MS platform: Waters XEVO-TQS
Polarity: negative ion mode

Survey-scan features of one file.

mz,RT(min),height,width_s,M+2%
125.924,1.32,1.1e6,29,-
136.744,1.36,1.6e6,79,-
240.906,1.36,1.4e6,45,-
158.896,1.41,1.6e6,26,-
88.726,1.41,1.5e6,16,-
293.209,1.41,1.3e6,26,-
269.010,1.45,1.7e6,42,-
173.236,1.45,1.3e6,16,-
118.817,1.49,1.5e6,24,-
174.773,1.49,1.4e6,37,-
121.314,1.49,1.3e6,18,-
187.129,1.49,1.1e6,18,-
119.201,1.54,1.6e6,26,-
135.975,1.54,1.5e6,58,-
265.297,1.54,1.3e6,21,-
136.168,1.54,1.2e6,26,-
121.058,1.58,1.6e6,16,-
325.089,1.63,1.5e6,26,-
124.067,1.63,1.5e6,61,-
265.105,1.63,1.4e6,34,-
200.829,1.63,1.2e6,26,-
269.202,1.63,1.0e6,45,-
232.711,1.67,1.5e6,18,-
152.365,1.67,1.2e6,13,-
338.917,1.67,1.1e6,18,-
119.137,1.71,1.6e6,32,-
451.774,1.71,1.3e6,34,-
123.555,1.71,1.3e6,21,-
136.808,1.76,1.7e6,61,-
158.832,1.76,1.7e6,21,-
180.983,1.76,1.2e6,53,-
89.046,1.80,1.6e6,79,-
60.107,1.80,1.3e6,18,-
576.404,1.80,1.1e6,37,-
157.103,1.80,1.0e6,18,-
160.816,1.85,1.7e6,26,-
171.124,1.85,1.5e6,53,-
126.052,1.85,1.0e6,26,-
172.596,1.89,1.5e6,90,-
151.661,1.89,1.5e6,21,-
227.142,1.89,1.3e6,26,-
125.668,1.89,1.3e6,50,-
235.144,1.89,1.2e6,16,-
232.711,1.93,1.6e6,34,-
265.361,1.93,1.5e6,21,-
479.299,1.98,1.6e6,37,-
116.769,1.98,1.6e6,66,-
265.169,1.98,1.1e6,34,-
241.162,2.06,1.5e6,45,-
123.875,2.06,1.3e6,148,-
140.457,2.06,1.3e6,47,-
156.847,2.06,1.2e6,82,-
268.882,2.06,1.2e6,32,-
88.598,2.11,1.6e6,16,-
116.576,2.11,1.6e6,18,-
170.484,2.11,1.6e6,47,-
186.809,2.11,1.5e6,24,-
127.845,2.11,1.2e6,55,-
95.000,2.11,1.2e6,13,-
156.911,2.15,1.5e6,50,-
266.641,2.15,1.5e6,34,-
114.528,2.15,1.4e6,32,-
127.781,2.15,1.3e6,58,-
235.016,2.15,1.2e6,24,-
119.201,2.15,1.2e6,24,-
265.297,2.20,1.6e6,37,-
138.024,2.20,1.6e6,11,-
126.052,2.20,1.4e6,37,-
136.680,2.24,1.6e6,42,-
226.886,2.24,1.5e6,24,-
233.096,2.24,1.5e6,69,-
147.308,2.24,1.5e6,24,-
269.202,2.24,1.2e6,13,-
240.842,2.24,1.0e6,21,-
269.330,2.24,1.0e6,26,-
180.471,2.28,1.7e6,29,-
134.951,2.28,1.3e6,34,-
267.154,2.33,1.2e6,37,-
498.183,2.37,1.5e6,63,-
116.961,2.37,1.4e6,40,-
118.945,2.37,1.4e6,42,-
126.116,2.37,1.2e6,37,-
137.320,2.37,1.1e6,21,-
170.612,2.42,1.3e6,26,-
171.188,2.42,1.2e6,37,-
232.519,2.46,1.5e6,58,-
135.719,2.46,1.4e6,18,-
136.040,2.46,1.3e6,66,-
499.079,2.50,1.6e6,32,-
135.847,2.50,1.4e6,82,-
118.817,2.50,1.4e6,18,-
93.272,2.55,1.7e6,58,-
120.866,2.55,1.6e6,32,-
265.233,2.55,1.3e6,63,-
233.160,2.55,1.3e6,16,-
125.732,2.55,1.2e6,32,-
116.833,2.55,1.1e6,29,-
269.010,2.59,1.6e6,42,-
171.060,2.59,1.5e6,11,-
136.104,2.59,1.5e6,47,-
